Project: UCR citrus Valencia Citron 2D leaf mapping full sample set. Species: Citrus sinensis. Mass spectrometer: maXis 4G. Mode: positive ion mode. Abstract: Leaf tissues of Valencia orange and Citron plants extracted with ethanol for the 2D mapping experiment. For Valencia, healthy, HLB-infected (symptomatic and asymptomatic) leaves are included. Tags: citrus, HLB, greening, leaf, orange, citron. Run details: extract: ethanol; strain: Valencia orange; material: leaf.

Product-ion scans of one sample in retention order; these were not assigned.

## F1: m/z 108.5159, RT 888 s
87.002 (100), 96.007 (60), 77.997 (25), 97.026 (19), 86.004 (13), 95.008 (9), 106.031 (8), 98.012 (8), 76.998 (8), 105.013 (6), 99.947 (5), 104.012 (4), 82.996 (4), 99.010 (4), 95.029 (3), 96.096 (3), 89.973 (3)

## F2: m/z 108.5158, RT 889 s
87.002 (100), 96.007 (50), 97.027 (16), 77.997 (16), 106.030 (15), 86.008 (12), 95.009 (12), 98.012 (12), 79.014 (5), 99.946 (5), 90.946 (4), 99.012 (4), 97.951 (3)

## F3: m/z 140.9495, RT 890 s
140.951 (100), 113.960 (42), 98.976 (34), 100.942 (26), 131.968 (18), 118.034 (14), 97.952 (13), 97.990 (12), 130.961 (12), 135.003 (12), 86.953 (11), 96.942 (10), 108.959 (9), 116.993 (9), 118.942 (9), 128.937 (8), 89.937 (8), 132.914 (8), 131.949 (7), 90.943 (7), 133.956 (6)

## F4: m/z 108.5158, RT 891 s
87.003 (100), 96.009 (45), 97.027 (36), 77.996 (30), 86.005 (26), 106.033 (25), 99.946 (21), 76.999 (16), 88.997 (9), 90.947 (8), 98.010 (8), 92.129 (7), 100.945 (5), 104.016 (5), 98.941 (4)

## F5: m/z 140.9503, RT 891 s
140.950 (100), 90.946 (19), 113.958 (18), 108.960 (12), 98.980 (10), 107.946 (10), 131.969 (10), 117.925 (8), 134.993 (7), 136.953 (7), 134.982 (5)

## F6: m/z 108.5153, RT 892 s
87.003 (100), 96.008 (51), 77.997 (23), 86.005 (22), 105.012 (10), 97.027 (8), 95.010 (7), 99.012 (5), 76.998 (5), 87.087 (5), 97.012 (5), 98.009 (4)

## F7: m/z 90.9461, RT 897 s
87.003 (100), 77.997 (14), 90.945 (13), 82.996 (5), 81.935 (4), 88.017 (3), 77.935 (3)

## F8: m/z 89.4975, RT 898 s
87.002 (100), 77.994 (34), 82.995 (15), 81.935 (11)

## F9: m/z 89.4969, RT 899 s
87.003 (100), 77.998 (15), 86.006 (10)

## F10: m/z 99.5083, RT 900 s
87.003 (100), 96.008 (33), 97.009 (19), 90.946 (17), 77.998 (14), 88.002 (11), 78.999 (6), 88.951 (3), 83.997 (3), 79.942 (3)
